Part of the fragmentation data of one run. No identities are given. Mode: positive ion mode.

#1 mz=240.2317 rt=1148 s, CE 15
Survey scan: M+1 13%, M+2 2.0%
133.1028 44; 156.9521 90; 165.0713 88; 191.9982 100; 193.9902 59; 203.0625 51; 208.0293 37; 209.0912 51; 212.1116 54; 215.0902 54; 222.1107 37

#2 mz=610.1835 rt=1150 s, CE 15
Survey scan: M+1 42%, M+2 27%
74.0491 19; 147.0649 43; 248.9889 17; 265.0214 14; 267.0010 100; 281.0495 31; 281.0564 16; 355.0730 71; 356.0669 35; 356.0732 54; 357.0615 21; 357.0686 14; 357.0777 16; 400.9827 59

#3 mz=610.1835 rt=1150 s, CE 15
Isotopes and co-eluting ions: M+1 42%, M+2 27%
221.0793 16; 266.9972 60; 267.9973 20; 268.9847 12; 282.0465 12; 283.0495 12; 324.9802 12; 326.9638 18; 328.9665 11; 355.0717 100; 356.0683 58; 357.0643 27; 400.9851 43; 402.9841 20

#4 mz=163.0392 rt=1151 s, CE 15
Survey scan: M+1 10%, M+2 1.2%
57.9395 29; 77.0397 100; 91.0556 65; 105.0349 60; 117.0573 67; 120.0819 50; 145.0664 44; 149.9110 52

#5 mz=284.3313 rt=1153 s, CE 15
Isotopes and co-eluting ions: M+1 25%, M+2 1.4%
100.0021 3; 102.0442 3; 107.9719 5; 117.0691 3; 148.1549 4; 148.8802 3; 154.9541 3; 159.0819 3; 165.0247 5; 196.1641 4; 231.0213 4; 245.0296 3; 249.0360 4; 284.3307 100

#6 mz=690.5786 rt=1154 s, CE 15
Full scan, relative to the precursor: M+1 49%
53.9628 54; 123.1188 82; 135.1162 77; 145.1022 67; 149.1351 54; 151.0755 100; 189.0907 62; 191.1073 58; 379.0613 49; 479.0340 49; 543.0122 47; 547.5938 60; 646.4791 47; 674.8939 48

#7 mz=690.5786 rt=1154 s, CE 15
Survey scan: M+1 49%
137.0833 75; 151.0746 50; 173.1010 55; 177.0919 88; 191.1066 68; 205.1228 100; 261.1819 67; 318.2322 49; 413.2993 84; 426.8781 48; 504.2570 46; 579.6223 77; 642.0540 70; 648.4831 63

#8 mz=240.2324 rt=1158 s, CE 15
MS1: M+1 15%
55.0663 14; 75.8750 18; 98.9938 17; 103.8969 15; 103.9808 13; 108.0012 18; 111.0913 14; 119.0875 17; 148.8320 18; 161.0834 20; 197.1626 16; 212.0675 17; 227.0870 16; 240.2320 100

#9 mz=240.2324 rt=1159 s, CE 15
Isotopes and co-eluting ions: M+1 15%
61.9140 21; 79.0562 18; 93.0729 10; 116.0635 14; 119.0867 18; 129.0645 11; 142.0528 13; 169.0103 12; 188.1016 17; 189.0193 19; 211.0599 13; 221.0106 11; 231.0014 10; 240.2325 100

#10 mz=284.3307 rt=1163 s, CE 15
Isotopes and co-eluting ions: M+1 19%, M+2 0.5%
55.0308 2; 90.1010 2; 98.9909 3; 111.0437 2; 119.0763 3; 120.0876 2; 130.8857 3; 170.9264 2; 181.0513 2; 205.1765 2; 208.1248 4; 211.0850 2; 256.1239 2; 284.3312 100

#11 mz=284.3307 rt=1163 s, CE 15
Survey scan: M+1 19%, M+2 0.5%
81.0688 2; 107.0584 3; 155.0898 2; 161.0830 6; 167.0901 4; 169.9428 3; 192.9967 3; 202.0582 3; 212.0816 2; 214.0894 5; 238.0430 3; 252.9575 3; 268.3042 7; 284.3316 100

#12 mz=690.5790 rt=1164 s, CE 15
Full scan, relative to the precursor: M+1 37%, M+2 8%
121.1038 62; 151.0759 99; 161.0957 61; 177.0926 71; 191.1047 100; 205.1243 49; 219.1394 59; 349.8708 52; 527.9610 58; 571.1215 48; 606.6081 50; 636.5580 65; 639.8445 49; 661.5447 47

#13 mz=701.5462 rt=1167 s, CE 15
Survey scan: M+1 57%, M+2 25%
290.7981 10; 323.0093 16; 326.1825 9; 333.2031 80; 334.2076 17; 335.2116 9; 336.9513 15; 439.8630 19; 451.7972 9; 495.8873 10; 632.3496 11; 639.7638 9; 670.9811 11; 701.5425 100

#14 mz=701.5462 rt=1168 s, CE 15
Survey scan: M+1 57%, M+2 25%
163.8016 5; 283.2658 6; 333.2028 34; 382.2253 7; 465.3747 7; 470.9120 6; 532.7565 5; 535.2051 5; 562.5376 8; 632.7823 7; 666.9528 7; 671.5820 7; 682.5054 5; 701.5457 100

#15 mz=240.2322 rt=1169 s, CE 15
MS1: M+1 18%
61.9415 53; 101.9071 83; 104.8845 100; 105.0454 48; 125.1570 78; 140.8168 85; 143.8328 56; 143.8436 49; 149.1921 58; 166.0876 96; 188.8841 53; 203.9492 68; 240.2304 58; 240.2357 66

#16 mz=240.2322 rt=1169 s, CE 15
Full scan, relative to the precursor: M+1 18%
109.1034 35; 118.9959 53; 122.0707 25; 137.0849 61; 141.0493 37; 164.9889 62; 181.1069 37; 197.1363 48; 200.0962 56; 201.0725 72; 208.0729 54; 240.2295 100

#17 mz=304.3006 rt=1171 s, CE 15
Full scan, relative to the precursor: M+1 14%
69.0312 39; 83.0603 24; 156.8893 34; 163.1473 23; 174.0549 33; 195.0641 27; 212.2379 57; 215.0335 50; 225.2427 59; 250.2862 54; 253.2133 29; 276.1041 40; 293.0551 45; 304.2995 100

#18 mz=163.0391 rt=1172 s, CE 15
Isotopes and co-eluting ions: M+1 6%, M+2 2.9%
106.0658 50; 120.0365 66; 120.0811 39; 133.0283 100; 135.0438 76; 139.1200 68; 150.0657 89

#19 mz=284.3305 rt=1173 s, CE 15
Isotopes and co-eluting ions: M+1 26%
58.0023 6; 107.0590 4; 130.9083 4; 142.9327 5; 161.0830 5; 168.8175 5; 189.1457 6; 222.7632 5; 235.9811 8; 239.8337 7; 241.0334 5; 241.2422 5; 257.8639 14; 284.3317 100

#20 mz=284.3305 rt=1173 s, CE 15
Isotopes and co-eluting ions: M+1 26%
115.1195 6; 118.0668 5; 140.9372 3; 158.0958 3; 173.0748 3; 187.0231 4; 192.9817 2; 201.0016 4; 221.0837 4; 226.2224 5; 257.0656 3; 270.0839 3; 274.8590 3; 284.3310 100

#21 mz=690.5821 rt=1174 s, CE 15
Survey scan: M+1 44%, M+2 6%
148.1183 49; 151.0759 87; 153.1042 50; 177.0908 85; 179.2318 87; 184.0762 50; 191.1043 90; 205.1192 80; 306.8797 49; 386.0730 48; 395.3012 51; 634.4566 53; 660.6193 48; 673.5198 100

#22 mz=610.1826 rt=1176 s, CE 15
221.0798 18; 221.0861 56; 266.9973 71; 281.0522 84; 283.0439 21; 355.0682 100; 356.0704 24; 400.9773 34; 405.6873 18; 415.0380 18; 489.0585 26; 508.5259 20; 539.8645 24; 610.1805 20

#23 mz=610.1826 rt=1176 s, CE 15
147.0680 16; 221.0823 26; 221.0881 21; 266.9984 100; 267.0138 26; 281.0538 27; 355.0675 74; 356.0707 38; 396.8306 15; 400.9832 13; 415.0327 18; 420.9878 16; 568.4329 13; 575.7582 18

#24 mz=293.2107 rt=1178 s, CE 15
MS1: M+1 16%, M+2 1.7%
63.0027 7; 65.0933 7; 121.0643 24; 135.0802 7; 139.0605 6; 161.8737 8; 167.7963 7; 206.1301 15; 224.2415 8; 235.1151 8; 240.9585 8; 267.8750 8; 288.2729 7; 293.2117 100

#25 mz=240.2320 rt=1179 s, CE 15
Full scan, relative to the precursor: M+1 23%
110.0630 41; 127.9597 100; 142.0692 99; 143.0331 49; 156.9984 41; 167.0172 74; 172.9421 44; 178.8888 41; 184.1438 40; 205.0857 64; 218.7527 69; 218.9747 44; 223.8895 63; 240.2313 100

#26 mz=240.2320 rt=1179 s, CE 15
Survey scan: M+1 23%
69.0705 57; 131.0859 56; 135.1199 44; 142.0794 31; 147.0800 48; 152.0595 100; 187.1513 37; 193.0168 48; 194.1314 37; 208.2306 28; 209.0354 39; 215.0921 80; 217.8362 91; 230.2447 41

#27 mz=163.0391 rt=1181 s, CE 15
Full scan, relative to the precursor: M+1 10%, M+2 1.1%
61.0522 62; 64.9701 58; 74.9685 54; 92.0238 68; 92.9044 65; 92.9824 56; 110.0688 55; 115.9428 88; 121.0226 56; 122.1383 100; 130.1268 79; 143.1205 69; 143.9874 79; 151.0048 62

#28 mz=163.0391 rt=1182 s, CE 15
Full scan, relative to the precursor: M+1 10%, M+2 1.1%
91.0523 41; 102.0926 61; 105.0338 100; 107.0873 71; 121.0900 54; 133.0292 46; 138.0822 78; 139.0581 83; 149.1092 39; 163.0386 71

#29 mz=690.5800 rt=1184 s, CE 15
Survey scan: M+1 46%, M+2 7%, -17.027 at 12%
70.0186 59; 149.1329 46; 151.0770 51; 173.0959 100; 177.0904 97; 191.1086 96; 191.1800 50; 205.1214 54; 219.1363 48; 227.2054 47; 234.1726 48; 313.7277 55; 436.9716 43; 675.5714 43

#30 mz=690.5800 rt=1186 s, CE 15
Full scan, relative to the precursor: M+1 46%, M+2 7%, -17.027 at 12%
79.0553 34; 81.0695 38; 121.1051 44; 135.0820 31; 147.1162 35; 151.0769 39; 177.0903 65; 177.1617 42; 191.1093 38; 203.1068 100; 205.1272 46; 205.1964 28; 247.1686 43; 257.1940 28

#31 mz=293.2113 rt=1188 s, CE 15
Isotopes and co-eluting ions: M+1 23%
57.0392 11; 79.0699 12; 107.0496 12; 108.0591 14; 121.0635 21; 150.1439 11; 164.9595 14; 170.2066 11; 177.1254 13; 186.1160 12; 188.9408 21; 264.1299 14; 278.1274 13; 293.2084 100

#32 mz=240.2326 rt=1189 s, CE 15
53.0664 10; 59.0881 15; 75.0178 12; 90.9548 10; 106.1040 9; 109.8699 12; 156.0564 10; 190.1267 9; 205.9233 15; 220.1796 12; 222.8030 20; 227.0885 9; 227.2005 14; 240.2309 100

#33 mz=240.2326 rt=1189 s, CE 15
71.0866 28; 93.8969 33; 95.0866 26; 109.1013 36; 129.0718 29; 170.8405 55; 180.0803 35; 181.0525 33; 186.0831 43; 207.0311 40; 219.0341 31; 223.0741 28; 226.0878 28; 240.2341 100

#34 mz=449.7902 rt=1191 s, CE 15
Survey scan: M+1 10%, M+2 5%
55.9932 100; 125.8642 74; 164.9363 55; 198.2338 59; 204.2602 68; 252.1798 63; 288.8974 57; 292.2925 59; 297.3590 83; 306.3707 53; 326.8538 54; 340.2005 74; 416.2846 53; 445.4318 57

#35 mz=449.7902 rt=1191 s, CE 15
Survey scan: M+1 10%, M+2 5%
89.8817 100; 97.0992 52; 125.0991 48; 149.0224 82; 191.1043 46; 227.1433 44; 227.2005 71; 265.2806 69; 329.2145 46; 338.0835 46; 341.3061 67; 354.0728 46; 359.7907 64; 433.2832 46

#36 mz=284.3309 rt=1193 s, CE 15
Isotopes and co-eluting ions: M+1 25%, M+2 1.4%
98.9463 3; 118.0891 9; 130.1725 3; 143.8898 5; 158.0787 7; 180.8136 4; 211.2267 6; 219.2413 7; 223.9057 4; 236.1143 4; 241.1418 6; 244.2743 4; 277.9432 4; 284.3295 100

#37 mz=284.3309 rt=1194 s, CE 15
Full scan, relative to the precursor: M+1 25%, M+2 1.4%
155.0792 3; 155.0873 4; 172.0724 4; 180.0802 5; 185.8715 4; 194.8842 5; 217.1257 5; 225.1103 3; 229.0788 5; 230.1286 5; 238.0387 4; 240.2357 4; 242.9259 7; 284.3304 100

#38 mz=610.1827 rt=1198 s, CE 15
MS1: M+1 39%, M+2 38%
221.0848 68; 223.0825 29; 250.9656 31; 266.9965 44; 267.0045 23; 267.9966 32; 282.0513 37; 355.0710 100; 356.0723 35; 400.9901 24; 504.3439 25; 515.1764 27; 554.3668 32; 597.6660 29

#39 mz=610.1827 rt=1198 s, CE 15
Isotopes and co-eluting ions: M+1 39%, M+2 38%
147.0659 31; 221.0849 59; 222.0840 36; 222.0907 22; 240.0942 16; 266.9988 100; 267.9986 15; 281.0471 72; 282.0493 19; 355.0612 23; 355.0699 73; 356.0689 27; 357.0648 16; 400.9908 15

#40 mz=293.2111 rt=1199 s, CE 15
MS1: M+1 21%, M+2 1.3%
50.0302 15; 50.9048 20; 55.8935 25; 106.9350 20; 116.0625 15; 149.0221 17; 164.1878 22; 178.0682 18; 179.1442 16; 186.9775 16; 216.8621 24; 242.0284 16; 265.0200 21; 293.2071 100

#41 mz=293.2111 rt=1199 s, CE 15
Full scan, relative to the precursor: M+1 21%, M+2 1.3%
111.0523 4; 112.8981 6; 121.0678 4; 128.0609 6; 151.1096 6; 173.1310 5; 177.1297 6; 181.1083 4; 184.0761 8; 223.1446 5; 262.1008 4; 267.0311 6; 279.1037 4; 293.2121 100

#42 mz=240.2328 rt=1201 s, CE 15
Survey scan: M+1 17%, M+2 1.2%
51.0530 74; 53.9475 52; 61.0092 92; 77.9422 74; 123.8412 67; 129.1539 100; 131.0147 67; 169.8553 64; 173.1361 85; 175.9610 74; 178.0536 64; 187.1935 59; 220.7864 82; 240.2309 58

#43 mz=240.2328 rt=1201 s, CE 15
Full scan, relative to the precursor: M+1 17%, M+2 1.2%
52.9493 69; 88.8771 56; 99.1155 77; 109.8873 40; 119.0873 31; 121.0097 46; 128.0604 31; 128.8378 100; 130.0669 77; 155.1746 40; 179.0926 46; 240.2312 37

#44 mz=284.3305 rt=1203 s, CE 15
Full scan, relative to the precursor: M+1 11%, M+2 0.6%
52.0650 2; 57.9106 3; 99.8572 2; 116.9479 4; 133.8600 3; 163.8240 5; 165.7935 4; 229.0292 3; 243.2241 3; 255.3104 2; 267.8010 3; 268.1147 5; 272.0530 3; 284.3315 100

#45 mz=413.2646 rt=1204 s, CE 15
154.0873 84; 215.0689 56; 242.1542 58; 249.8289 79; 302.1351 53; 302.1506 88; 307.2167 49; 310.2733 70; 311.9465 86; 333.7365 100; 337.2882 56; 382.9702 56; 395.1946 63; 404.9300 56

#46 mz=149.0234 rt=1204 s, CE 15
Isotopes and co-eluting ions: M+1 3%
109.3449 100

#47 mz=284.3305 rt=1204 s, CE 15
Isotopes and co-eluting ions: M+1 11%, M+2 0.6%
142.0402 2; 142.0739 3; 157.0511 2; 167.0820 2; 168.1168 5; 178.9950 2; 198.0989 2; 200.1147 2; 203.0719 2; 241.2368 2; 255.0810 4; 266.2390 2; 279.8965 2; 284.3318 100

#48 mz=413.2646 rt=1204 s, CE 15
151.0752 84; 189.0941 25; 191.0689 25; 213.8936 28; 217.9071 28; 253.0907 41; 254.1264 25; 301.1409 32; 306.2330 31; 310.2732 42; 359.2026 27; 384.9440 44; 394.1439 43; 413.2616 100

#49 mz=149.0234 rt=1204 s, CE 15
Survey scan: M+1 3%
105.0331 56; 116.0981 41; 132.1037 100

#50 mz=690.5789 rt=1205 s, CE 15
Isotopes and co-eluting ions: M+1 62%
107.0856 100; 149.1325 65; 173.0932 53; 191.1067 89; 203.1030 48; 205.1253 65; 227.2013 53; 346.3670 46; 356.8582 51; 385.7035 45; 488.1098 48; 533.3453 50; 645.7622 64; 673.5576 70

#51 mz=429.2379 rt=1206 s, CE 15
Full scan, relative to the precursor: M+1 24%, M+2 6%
105.0386 66; 133.0981 41; 139.9987 60; 190.8336 43; 257.1693 72; 300.9551 39; 304.9122 49; 339.7708 53; 354.2743 40; 359.1623 45; 387.7622 100; 406.7793 63; 414.2511 52; 418.8213 48

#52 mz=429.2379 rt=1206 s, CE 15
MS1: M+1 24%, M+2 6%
98.9884 58; 150.9592 45; 206.0507 35; 230.0426 69; 237.2154 37; 244.2760 47; 301.1082 60; 314.7899 65; 315.9671 58; 326.9688 39; 343.0196 37; 400.9818 73; 416.7947 77; 422.2362 100

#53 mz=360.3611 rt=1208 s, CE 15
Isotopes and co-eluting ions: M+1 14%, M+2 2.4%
62.9639 28; 79.0080 29; 79.0878 28; 125.8683 30; 179.1633 26; 180.0186 26; 202.9134 43; 248.9244 26; 260.9573 24; 268.2990 100; 270.2384 26; 293.3456 27; 310.3178 30; 341.1896 26

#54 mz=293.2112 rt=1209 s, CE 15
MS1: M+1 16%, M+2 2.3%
55.0754 19; 63.9452 12; 77.0400 13; 81.0717 12; 89.1214 19; 103.0521 15; 105.1152 12; 158.1045 12; 159.1198 13; 182.1345 15; 192.9763 18; 192.9817 13; 237.1521 21; 293.2090 100

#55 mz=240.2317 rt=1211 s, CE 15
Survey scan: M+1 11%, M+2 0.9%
89.9539 36; 155.9485 61; 159.0920 31; 167.9311 25; 179.0631 73; 223.1372 25; 224.0894 100; 240.2349 47

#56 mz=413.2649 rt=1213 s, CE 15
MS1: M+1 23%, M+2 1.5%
130.8638 64; 133.9786 47; 225.1965 53; 237.8711 49; 274.9823 46; 289.1444 59; 293.8245 70; 301.1452 100; 316.1351 52; 350.1276 56; 381.2193 48; 397.4449 61; 408.6725 58; 413.2603 76

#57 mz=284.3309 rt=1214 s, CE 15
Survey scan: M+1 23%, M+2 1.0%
82.0731 2; 127.9937 2; 134.0958 3; 155.9840 3; 164.9503 2; 172.0537 3; 229.1483 4; 239.1234 2; 240.2323 13; 241.2860 5; 253.0698 3; 258.8520 2; 269.0673 4; 284.3301 100

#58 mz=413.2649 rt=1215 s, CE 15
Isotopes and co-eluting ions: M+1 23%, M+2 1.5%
99.0419 12; 126.9675 21; 135.0794 20; 159.9062 12; 194.9300 15; 200.2043 14; 209.0999 16; 217.9824 14; 301.1422 17; 310.2776 16; 339.3543 18; 356.6974 14; 372.1708 28; 413.2673 100

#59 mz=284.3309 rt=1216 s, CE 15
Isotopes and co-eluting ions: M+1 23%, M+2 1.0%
123.8956 1; 140.9185 2; 153.9843 2; 158.9220 2; 159.0755 2; 168.0000 2; 168.1431 2; 180.0803 1; 189.2056 2; 199.1451 2; 200.1177 1; 243.1246 3; 254.2790 1; 284.3320 100

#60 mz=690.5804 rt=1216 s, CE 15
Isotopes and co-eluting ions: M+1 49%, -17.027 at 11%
159.0810 55; 173.0978 84; 177.0920 80; 185.0978 69; 187.1150 51; 189.0930 90; 191.1047 68; 203.1043 93; 219.1373 100; 350.3690 55; 388.4772 65; 580.8718 55; 673.5520 91; 673.9232 72

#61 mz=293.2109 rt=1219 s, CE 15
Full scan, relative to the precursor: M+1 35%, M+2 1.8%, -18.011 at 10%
86.0159 10; 90.9077 23; 114.1280 15; 123.0965 11; 130.1731 20; 135.0857 12; 136.1713 10; 162.9245 17; 178.2169 10; 179.1961 16; 218.0347 12; 256.9970 10; 271.2945 17; 293.2134 100

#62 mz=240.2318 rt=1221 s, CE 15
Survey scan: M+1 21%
51.9990 43; 62.0757 44; 115.9133 82; 135.9013 57; 145.9267 86; 150.9179 53; 181.9593 53; 208.0671 47; 219.8749 100; 222.8598 48; 225.1492 47; 227.2783 68; 238.0359 44; 240.2354 66

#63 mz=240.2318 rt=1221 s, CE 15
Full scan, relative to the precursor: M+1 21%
57.0692 21; 110.9127 47; 137.1319 56; 141.0557 78; 141.0689 31; 162.9411 42; 171.0771 67; 178.1160 27; 180.1800 39; 189.2416 31; 214.1186 31; 240.2327 100

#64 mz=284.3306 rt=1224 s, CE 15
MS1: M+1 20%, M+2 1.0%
84.0327 6; 107.0946 5; 118.1504 6; 130.0844 5; 143.0715 6; 174.0542 8; 177.1652 6; 178.2164 6; 194.1002 8; 194.9026 7; 205.7663 5; 210.0922 7; 226.1276 6; 284.3316 100

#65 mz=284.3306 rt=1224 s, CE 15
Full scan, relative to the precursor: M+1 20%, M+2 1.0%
71.8797 4; 103.0439 2; 108.0754 2; 120.0578 4; 134.9607 6; 140.0735 2; 161.0998 3; 176.9122 3; 228.1469 6; 249.8528 2; 251.0460 2; 254.0722 5; 279.7831 2; 284.3304 100

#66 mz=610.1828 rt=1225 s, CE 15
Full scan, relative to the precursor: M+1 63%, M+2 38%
221.0812 21; 221.0897 22; 265.0183 17; 266.9987 55; 281.0504 61; 282.0527 25; 285.0425 18; 317.8131 16; 355.0675 100; 356.0644 31; 356.0727 26; 358.0687 21; 596.0186 21; 601.2532 24

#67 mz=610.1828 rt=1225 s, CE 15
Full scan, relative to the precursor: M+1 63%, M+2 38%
221.0827 17; 266.9977 100; 268.9961 19; 281.0470 59; 282.0510 17; 313.2714 11; 355.0709 51; 356.0721 39; 357.0681 16; 358.0696 13; 384.9510 9; 400.9825 13; 402.9870 10; 553.5417 14

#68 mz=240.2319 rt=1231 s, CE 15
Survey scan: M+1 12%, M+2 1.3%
55.0608 30; 95.0844 23; 115.0053 24; 116.1194 26; 118.9920 32; 159.0089 28; 167.2105 26; 182.2129 23; 189.9458 24; 199.1727 24; 211.1992 26; 212.2607 25; 215.9420 32; 240.2329 100

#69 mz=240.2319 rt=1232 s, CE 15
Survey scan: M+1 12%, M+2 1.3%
90.0515 26; 91.0558 42; 94.0683 32; 141.0679 20; 153.0689 48; 161.1361 21; 172.8452 27; 183.1735 27; 203.1174 37; 240.2337 100

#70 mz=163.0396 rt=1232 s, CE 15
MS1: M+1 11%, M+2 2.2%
57.0882 52; 60.0293 28; 93.0456 43; 95.9525 67; 105.0352 68; 122.0968 58; 132.0846 28; 135.0441 100; 138.0188 26; 146.1855 28; 149.0230 55

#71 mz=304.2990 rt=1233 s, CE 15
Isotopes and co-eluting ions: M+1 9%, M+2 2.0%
105.8610 56; 111.9188 85; 123.0155 77; 124.9525 64; 156.8488 62; 162.8129 54; 178.0995 54; 212.2397 95; 225.7551 51; 226.1491 61; 249.0859 75; 251.2349 57; 261.9905 100; 304.3026 57

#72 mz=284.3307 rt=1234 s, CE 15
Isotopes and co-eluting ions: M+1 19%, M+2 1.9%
61.9721 5; 64.9805 3; 68.9311 3; 87.0716 5; 127.0143 3; 153.9328 5; 176.9878 6; 195.0826 5; 199.0996 5; 202.1076 4; 212.7507 4; 217.0129 6; 274.8336 4; 284.3313 100

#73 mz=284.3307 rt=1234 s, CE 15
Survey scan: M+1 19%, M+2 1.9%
84.9611 4; 93.0719 2; 105.0733 4; 154.9843 5; 181.0835 3; 214.0343 6; 214.0419 3; 235.7577 5; 240.2338 4; 241.2303 6; 242.0931 3; 268.3003 3; 271.1325 4; 284.3323 100

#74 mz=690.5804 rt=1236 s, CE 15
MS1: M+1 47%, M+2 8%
151.0760 100; 153.0897 47; 161.0988 60; 163.1507 75; 177.0915 92; 189.0913 47; 201.1278 55; 203.1080 49; 310.0432 52; 392.3070 53; 413.3023 56; 466.3684 52; 467.3612 62; 673.5487 47

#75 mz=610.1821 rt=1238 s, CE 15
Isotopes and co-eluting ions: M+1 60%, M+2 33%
147.0649 28; 149.0470 19; 221.0845 39; 266.9984 100; 268.0004 21; 281.0518 84; 325.8770 21; 355.0691 100; 356.0668 30; 356.0773 35; 400.9859 33; 401.9836 22; 403.0334 21; 533.5069 23

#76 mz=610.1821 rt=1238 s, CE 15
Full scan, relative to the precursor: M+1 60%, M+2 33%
147.0641 23; 221.0841 62; 223.0839 22; 265.0228 27; 266.9978 60; 267.9975 29; 281.0525 83; 282.0527 22; 326.9663 44; 355.0677 100; 356.0647 85; 357.0677 57; 389.9311 29; 400.9860 33

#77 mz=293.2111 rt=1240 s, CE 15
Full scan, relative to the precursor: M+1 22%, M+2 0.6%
114.9240 11; 121.0653 21; 141.8270 13; 147.9953 12; 148.9704 11; 154.8424 13; 197.1025 16; 213.1101 12; 248.2114 10; 265.1013 10; 267.0003 13; 276.0487 10; 278.1100 10; 293.2144 100

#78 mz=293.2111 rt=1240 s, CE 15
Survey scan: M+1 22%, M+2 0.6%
74.9165 10; 121.0671 22; 121.1564 6; 137.0692 7; 166.0750 7; 177.1304 10; 206.9459 7; 214.9484 6; 215.9507 10; 219.1877 7; 219.9908 7; 234.1108 8; 248.9877 12; 293.2113 100

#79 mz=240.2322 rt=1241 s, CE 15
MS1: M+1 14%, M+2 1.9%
73.9022 61; 84.9228 69; 107.0743 97; 115.8487 64; 116.8748 66; 142.0844 51; 142.9958 66; 174.9935 100; 183.1757 61; 187.7862 67; 188.2066 78; 206.0322 72; 217.0445 73; 234.7701 72

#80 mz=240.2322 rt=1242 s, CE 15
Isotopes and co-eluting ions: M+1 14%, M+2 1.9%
71.0871 36; 79.9699 56; 81.0697 100; 86.9094 41; 133.1004 42; 134.0573 42; 147.1414 55; 161.9751 39; 169.1023 31; 182.1200 39; 199.1079 34; 208.0887 34; 213.1259 36; 240.2330 78

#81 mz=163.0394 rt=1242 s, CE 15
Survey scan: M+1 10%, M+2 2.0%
55.0105 30; 60.9968 100; 65.9167 53; 73.0219 89; 100.8576 74; 122.0996 57; 127.8286 40; 128.1283 100; 133.1406 81; 137.8341 41; 150.8507 55; 153.9354 51; 155.1547 42; 158.1680 40

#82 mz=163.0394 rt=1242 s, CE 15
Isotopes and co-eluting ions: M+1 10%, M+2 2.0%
69.9847 53; 89.8781 100; 92.0277 63; 95.0505 56; 99.9374 67; 119.0858 57; 121.0538 50; 126.0653 73; 135.0438 53; 148.0809 76

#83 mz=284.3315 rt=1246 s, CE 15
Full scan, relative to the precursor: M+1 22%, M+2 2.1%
83.1014 3; 91.0553 3; 122.0610 4; 123.0434 2; 124.9977 3; 147.0839 3; 152.9986 3; 162.0978 5; 175.0891 4; 184.0780 2; 197.1730 2; 200.1982 3; 223.1143 2; 284.3314 100

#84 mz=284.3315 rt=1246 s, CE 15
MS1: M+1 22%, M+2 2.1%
123.0812 6; 167.0578 8; 172.1089 8; 175.1463 7; 182.1066 7; 183.1144 7; 194.0978 7; 196.0911 6; 198.1254 6; 204.1248 13; 214.0417 5; 226.0912 7; 254.0712 6; 284.3344 100

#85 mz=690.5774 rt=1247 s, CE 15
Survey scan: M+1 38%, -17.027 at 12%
91.0557 51; 135.1206 69; 149.1320 82; 152.0805 49; 153.0905 60; 189.0921 92; 191.1063 100; 191.1733 61; 344.2444 64; 426.0214 40; 515.0921 48; 645.5362 37; 673.5461 42; 675.4939 36

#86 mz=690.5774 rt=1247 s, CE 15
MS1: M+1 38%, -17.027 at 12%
93.0693 35; 105.0702 51; 135.1182 32; 137.1317 61; 151.0739 64; 153.0924 44; 177.0914 100; 191.1068 49; 205.1231 43; 205.1288 38; 453.3416 55; 655.3294 35; 672.5217 34; 673.5717 44

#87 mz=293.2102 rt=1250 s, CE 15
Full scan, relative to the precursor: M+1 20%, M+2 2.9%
66.0377 14; 70.0673 13; 70.9238 18; 83.0563 16; 91.9843 16; 99.9947 17; 121.0111 15; 124.0638 12; 127.0527 15; 203.0033 12; 207.0347 15; 276.1273 16; 286.8613 13; 293.2084 100

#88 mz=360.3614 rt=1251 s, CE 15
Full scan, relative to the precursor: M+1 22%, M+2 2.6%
104.0706 16; 137.1134 14; 138.9765 19; 178.1614 12; 205.9335 12; 219.7843 9; 226.9197 15; 250.0677 12; 268.2993 100; 269.3004 26; 317.8556 12; 327.9637 11; 333.8884 13; 360.3662 54

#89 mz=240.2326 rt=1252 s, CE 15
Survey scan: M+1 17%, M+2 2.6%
99.9080 31; 115.1568 15; 126.9884 19; 148.9381 15; 153.0705 16; 154.0439 18; 184.0370 15; 192.9497 15; 194.8432 18; 218.2554 20; 225.1232 19; 229.7708 23; 237.9924 20; 240.2330 100

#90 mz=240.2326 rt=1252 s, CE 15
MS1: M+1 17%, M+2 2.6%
85.1021 46; 93.1151 39; 106.0612 63; 145.0988 27; 164.0713 26; 171.1113 20; 177.0794 19; 177.9323 51; 184.0375 30; 194.9985 39; 207.0395 100; 209.0404 46; 219.8488 41; 240.2319 92

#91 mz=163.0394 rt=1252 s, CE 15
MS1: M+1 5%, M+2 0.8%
67.9440 62; 72.0447 42; 76.0496 58; 78.0430 44; 91.0535 56; 92.0283 98; 93.1145 71; 95.9320 38; 105.0328 54; 107.1144 74; 112.9442 65; 126.0518 42; 151.0786 100; 155.8885 42

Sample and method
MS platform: Waters SYNAPT G2-S
